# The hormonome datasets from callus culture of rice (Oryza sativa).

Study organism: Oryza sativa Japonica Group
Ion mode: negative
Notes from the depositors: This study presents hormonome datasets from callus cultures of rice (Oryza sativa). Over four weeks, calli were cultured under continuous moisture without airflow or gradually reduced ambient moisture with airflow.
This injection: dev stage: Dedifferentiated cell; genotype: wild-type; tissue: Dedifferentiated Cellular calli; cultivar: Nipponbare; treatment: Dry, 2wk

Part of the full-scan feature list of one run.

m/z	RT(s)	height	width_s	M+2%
289.083	413	8.4e6	5	-
291.055	415	1.2e5	6	-
289.105	415	6.0e4	5	-
291.145	417	5.3e5	6	-
289.139	418	6.9e3	3	-
289.076	421	4.6e5	9	-
291.181	421	8.4e5	5	-
289.152	422	1.6e4	2	-
290.988	423	1.7e3	6	-
289.130	429	9.8e5	7	-
291.091	429	3.0e5	8	-
289.084	430	2.8e5	6	-
291.055	431	1.4e5	6	-
291.145	431	5.9e5	6	-
291.067	433	8.9e3	4	-
289.166	435	6.9e6	6	-
291.171	435	1.3e5	5	-
291.099	436	7.6e4	6	-
289.103	436	1.4e4	4	-
291.010	437	1.4e3	2	-
289.062	439	1.9e4	31	-
289.012	439	6.4e3	6	-
289.094	442	6.3e4	9	-
291.045	444	3.4e3	8	-
289.130	445	3.3e6	8	-
291.136	446	8.0e4	7	-
291.145	448	1.0e6	5	-
289.049	449	3.8e3	3	-
291.091	449	1.8e5	6	-
141.092	453	1.1e4	28	-
137.004	453	1.2e3	3	-
137.036	454	3.3e3	5	-
141.039	455	6.6e2	2	-
141.031	456	3.8e3	27	-
137.036	457	2.9e3	9	-
141.017	457	2.3e4	30	-
140.986	458	2.5e4	15	-
136.992	458	4.9e3	12	-
137.020	459	5.8e3	6	-
137.100	459	1.7e3	6	-
141.002	460	6.5e2	4	-
140.994	462	5.6e2	5	-
137.061	463	3.8e3	2	-
137.072	463	7.6e2	6	-
141.038	463	1.3e3	5	-
136.991	466	3.0e3	2	-
140.994	467	8.3e2	4	-
137.036	467	3.1e3	12	-
137.030	467	1.0e3	3	-
141.075	468	7.8e3	6	-
137.024	469	1.8e5	43	-
140.986	470	2.8e4	13	-
141.050	471	2.8e4	6	-
137.019	471	1.1e3	3	-
141.056	473	1.4e5	3	-
141.055	475	1.6e5	6	-
136.999	476	8.9e2	21	-
136.974	477	1.3e3	6	-
141.066	477	1.7e3	3	-
141.041	477	1.5e3	4	-
136.991	478	2.1e3	4	-
141.044	478	6.7e3	3	-
141.061	478	2.2e3	6	-
137.061	479	1.3e4	6	-
141.050	480	1.0e6	6	-
141.031	482	3.3e3	3	-
141.044	484	1.8e3	3	-
137.019	485	1.1e3	5	-
141.031	487	2.7e3	3	-
137.019	487	1.1e3	4	-
141.031	492	2.9e3	5	-
141.038	494	1.4e3	7	-
137.097	495	4.2e3	11	-
141.092	496	1.3e4	16	-
140.986	497	1.4e4	13	-
141.060	501	5.4e2	3	-
137.061	501	2.9e3	5	-
137.061	503	2.9e3	11	-
137.036	504	2.8e3	17	-
136.999	504	8.5e2	8	-
137.052	504	1.1e3	6	-
136.992	505	3.9e3	11	-
140.994	506	6.5e2	4	-
137.049	507	1.2e3	6	-
136.999	507	6.7e2	4	-
141.002	509	1.4e3	11	-
141.092	509	5.2e3	3	-
137.097	511	2.8e3	8	-
140.994	514	1.0e3	4	-
137.044	514	8.2e2	3	-
141.031	515	3.7e3	29	-
141.050	515	8.1e3	13	-
141.038	516	1.1e4	5	-
136.991	517	2.3e3	8	-
141.092	517	1.6e4	9	-
136.999	517	8.3e2	8	-
141.017	518	1.8e4	9	-
140.986	519	2.5e4	9	-
141.019	520	2.4e4	71	-
141.056	521	1.9e4	8	-
137.044	521	8.2e2	3	-
347.136	524	4.5e5	5	-
349.151	524	8.1e5	5	-
349.115	525	4.6e5	6	-
347.208	525	7.7e4	10	-
347.145	527	7.5e3	6	-
349.187	528	1.9e7	5	-
347.089	529	8.3e5	6	-
349.097	530	6.0e4	9	-
347.149	533	5.9e3	9	-
347.226	534	2.3e3	3	-
347.056	538	2.7e3	4	-
349.133	540	3.2e4	6	-
347.172	540	1.2e6	12	-
349.187	541	3.3e6	6	-
349.163	542	1.0e6	5	-
349.151	543	5.4e5	6	-
349.223	543	7.9e4	6	-
349.096	551	9.0e4	8	-
347.191	552	3.5e4	5	-
347.081	552	7.4e3	8	-
347.145	558	1.3e4	5	-
346.995	559	7.8e4	48	-
349.133	561	2.7e4	12	-
349.105	562	2.5e4	7	-
347.126	563	4.8e5	6	-
349.178	563	1.8e4	9	-
347.135	565	2.7e5	6	-
349.187	567	3.8e5	6	-
347.226	567	2.2e3	9	-
349.115	567	7.2e4	6	-
349.141	568	5.8e4	6	-
347.207	570	3.8e4	12	-
174.122	572	7.0e2	3	-
174.078	576	1.3e3	2	-
174.122	576	8.4e2	3	-
179.083	576	6.0e3	9	-
179.088	578	1.3e4	6	-
179.119	582	4.8e4	6	-
174.122	582	7.9e2	5	-
174.056	583	5.5e3	10	-
174.092	583	8.4e2	2	-
179.002	589	2.8e3	6	-
179.046	589	2.2e3	13	-
174.078	589	1.8e3	12	-
174.122	592	4.3e3	8	-
174.102	592	9.1e2	2	-
174.095	592	7.8e2	3	-
174.049	595	1.5e3	27	-
174.078	597	1.0e3	3	-
179.014	597	9.9e3	30	-
178.978	601	9.3e3	30	-
174.078	602	8.7e2	5	-
179.035	603	1.2e5	9	-
179.048	606	1.3e5	6	-
174.102	608	1.2e3	9	-
178.994	609	4.8e3	63	-
179.002	611	1.7e5	6	-
174.020	611	2.1e3	16	-
174.068	612	7.1e3	6	-
179.010	613	7.6e3	50	-
179.119	616	1.1e5	6	-
174.096	619	1.8e3	7	-
174.078	621	1.4e3	19	-
174.122	624	3.9e3	9	-
179.056	626	6.3e3	58	-
179.072	626	3.0e4	10	-
179.108	627	4.7e3	10	-
179.088	636	3.8e5	8	-
174.085	638	4.3e5	6	-
179.030	640	5.7e2	2	-
174.056	641	3.2e4	10	-
179.083	644	9.2e2	2	-
179.030	646	6.1e2	3	-
179.119	647	2.5e3	6	-
179.014	648	6.0e3	8	-
178.978	649	5.8e3	9	-
179.056	654	5.6e3	15	-
174.041	658	2.7e3	47	-
174.049	659	1.7e3	23	-
179.071	660	3.5e5	8	-
174.110	661	1.8e3	5	-
174.122	663	1.5e4	6	-
179.002	664	8.9e2	3	-
174.095	665	8.2e2	3	-
179.119	665	2.5e3	7	-
174.078	670	2.0e4	7	-
179.071	672	3.3e5	8	-
179.083	674	2.2e3	10	-
178.999	674	3.9e3	72	-
179.056	678	5.5e3	27	-
174.122	678	1.7e4	12	-
179.014	679	8.7e3	29	-
179.088	680	1.2e3	3	-
179.044	680	2.7e3	3	-
179.035	683	6.2e5	8	-
179.044	685	2.8e3	3	-
174.049	688	1.5e3	3	-
179.087	689	8.5e2	2	-
263.112	692	1.0e5	5	-
269.115	694	1.9e3	3	-
269.088	695	5.3e3	8	-
263.077	695	1.6e4	9	-
269.049	696	2.0e3	7	-
263.057	697	2.3e3	4	-
263.129	698	4.2e3	6	-
269.249	699	1.3e3	3	-
263.125	701	5.3e3	5	-
263.069	701	5.1e3	9	-
263.041	701	1.3e3	4	-
269.158	701	1.8e3	5	-
263.104	701	7.1e3	18	-
269.060	702	1.4e3	4	-
269.115	703	3.1e3	14	-
263.056	705	5.3e3	6	-
263.150	709	3.4e5	8	-
263.164	710	2.2e3	4	-
263.130	710	2.0e3	7	-
263.177	710	1.0e3	3	-
269.060	712	1.2e3	4	-
269.150	713	1.3e4	8	-
263.125	719	1.4e4	7	-
269.140	721	9.5e5	6	-
269.067	723	4.0e4	6	-
269.167	725	5.1e3	5	-
269.078	725	1.9e3	4	-
263.177	725	1.5e3	13	-
263.041	726	1.5e3	2	-
269.094	726	1.0e4	5	-
263.129	728	5.5e4	7	-
269.079	728	2.7e3	3	-
269.195	728	1.7e3	5	-
263.094	730	2.0e4	21	-
269.151	730	5.9e3	7	-
263.140	730	2.8e4	6	-
269.103	732	1.7e5	8	-
262.976	734	1.9e3	3	-
269.176	735	1.2e4	6	-
263.150	739	1.2e7	7	-
263.173	740	1.4e4	2	-
269.060	742	2.0e3	13	-
269.093	743	6.3e4	5	-
269.159	746	1.0e4	5	-
269.045	746	3.1e3	8	-
263.177	746	1.5e3	3	-
263.104	747	8.6e3	7	-
269.115	747	2.9e3	8	-
269.249	748	1.3e3	3	-
263.140	749	5.1e3	8	-
263.041	749	2.0e3	10	-
269.150	750	2.1e4	9	-
269.088	755	1.1e4	7	-
263.092	756	3.1e4	7	-
269.070	757	5.4e3	5	-
269.140	759	4.4e5	7	-
263.056	759	4.3e3	15	-
263.069	760	2.2e4	5	-
263.031	763	1.7e3	4	-
262.976	764	1.3e3	2	-
269.159	764	2.9e3	12	-
269.150	766	1.4e4	8	-
263.150	767	1.9e5	6	-
263.129	772	2.7e4	5	-
263.095	772	2.6e4	6	-
263.140	772	7.8e3	6	-
263.177	773	6.7e3	5	-
263.104	774	6.4e3	31	-
269.176	775	7.3e4	5	-
269.060	775	2.0e4	5	-
269.151	777	3.9e3	3	-
269.159	779	3.5e3	8	-
263.150	779	2.0e5	5	-
269.140	780	9.3e5	6	-
269.151	782	7.1e3	5	-
269.116	782	5.5e3	8	-
269.166	783	5.8e5	5	-
263.076	784	4.0e4	7	-
263.085	784	8.8e3	5	-
269.176	787	9.0e4	8	-
263.129	787	6.6e4	6	-
263.165	789	1.3e3	3	-
269.249	789	1.5e3	3	-
263.025	790	2.4e3	4	-
263.041	790	1.8e3	9	-
263.177	791	2.2e3	9	-
262.976	791	8.4e2	2	-
269.140	792	5.0e5	8	-
269.151	793	6.2e3	2	-
263.041	795	1.6e3	6	-
268.999	796	4.0e4	7	-
269.151	799	4.4e3	6	-
263.140	799	7.6e3	17	-
263.177	799	2.4e3	6	-
269.123	801	6.6e4	7	-
269.176	802	5.3e4	6	-
269.069	802	9.2e3	8	-
263.041	804	1.5e3	4	-
263.069	804	4.7e3	8	-
269.103	805	1.2e5	9	-
263.076	806	4.7e4	6	-
263.085	806	1.0e4	6	-
269.151	809	5.0e3	6	-
263.177	810	1.3e3	2	-
269.212	810	6.0e3	133	-
263.041	811	2.0e3	4	-
268.999	812	1.6e4	7	-
269.096	812	2.3e3	6	-
263.113	813	6.5e3	10	-
269.006	813	1.3e3	3	-
269.151	814	5.5e3	18	-
263.069	815	1.9e3	3	-
269.167	815	1.4e3	5	-
269.082	816	2.6e3	11	-
269.176	819	5.9e4	6	-
263.177	819	8.0e3	6	-
263.069	820	6.8e3	6	-
262.988	822	8.7e3	6	-
269.159	823	4.9e3	18	-
263.165	824	2.3e3	5	-
269.103	825	2.6e6	6	-
263.096	826	1.5e5	6	-
263.140	828	9.0e3	8	-
269.083	831	8.1e3	7	-
263.104	832	5.4e3	8	-
269.176	833	4.8e4	12	-
263.041	835	2.1e3	26	-
269.123	836	1.9e4	6	-
269.159	837	5.1e3	6	-
263.096	837	8.4e4	5	-
263.150	838	2.0e5	13	-
269.115	838	6.3e3	6	-
269.116	841	3.4e3	2	-
268.999	845	6.4e3	8	-
269.084	845	1.1e3	3	-
263.165	846	2.2e3	4	-
263.041	848	2.0e3	5	-
269.139	848	2.6e5	10	-
263.069	848	1.6e3	8	-
263.087	849	5.3e3	4	-
269.159	851	3.2e3	2	-
263.041	851	2.2e3	14	-
269.084	852	3.3e3	2	-
263.056	853	1.9e3	3	-
269.103	854	2.4e6	6	-
263.177	856	2.5e3	11	-
269.176	856	2.8e5	6	-
269.068	858	3.1e3	4	-
263.165	859	1.1e3	3	-
269.128	860	1.5e3	2	-
269.151	861	2.4e3	3	-
263.069	861	2.1e3	8	-
269.249	865	1.2e3	4	-
263.006	866	1.7e4	6	-
263.140	866	3.4e3	10	-
263.056	866	2.3e3	10	-
269.118	866	1.9e3	6	-
263.113	867	5.5e3	10	-
263.129	868	9.6e3	23	-
269.083	868	1.5e3	5	-
268.999	868	1.9e3	4	-
269.059	869	1.6e3	4	-
269.115	869	7.4e3	3	-
214.088	872	2.1e3	6	-
214.003	872	2.0e3	6	-
214.072	872	1.7e3	3	-
209.101	874	3.3e3	5	-
214.117	877	1.1e6	7	-
209.094	878	1.3e4	9	-
214.173	879	3.7e3	3	-
214.145	881	2.5e6	7	-
208.940	881	1.0e3	2	-
214.159	884	4.6e3	2	-
209.067	885	1.0e4	150	-
214.109	886	4.8e4	16	-
214.063	888	1.7e3	6	-
209.021	889	1.0e3	3	-
214.036	890	1.2e3	6	-
209.057	891	1.8e3	4	-
209.102	893	1.5e4	8	-
214.080	895	1.3e3	15	-
208.940	896	1.3e3	5	-
214.003	897	1.4e3	2	-
209.046	898	7.1e3	150	-
214.036	898	9.4e2	2	-
214.072	899	2.3e3	14	-
214.003	901	1.9e3	8	-
214.063	902	2.4e3	10	-
209.082	905	3.9e4	10	-
214.081	907	1.5e3	8	-
209.005	908	5.7e3	150	-
214.117	909	4.6e5	7	-
214.149	911	5.3e5	5	-
209.119	913	4.0e4	11	-
214.036	914	9.1e2	5	-
214.063	915	1.5e3	20	-
209.093	915	2.1e4	8	-
209.130	917	2.8e3	7	-
214.157	918	1.0e3	3	-
214.003	920	1.7e3	5	-
214.087	927	1.7e3	3	-
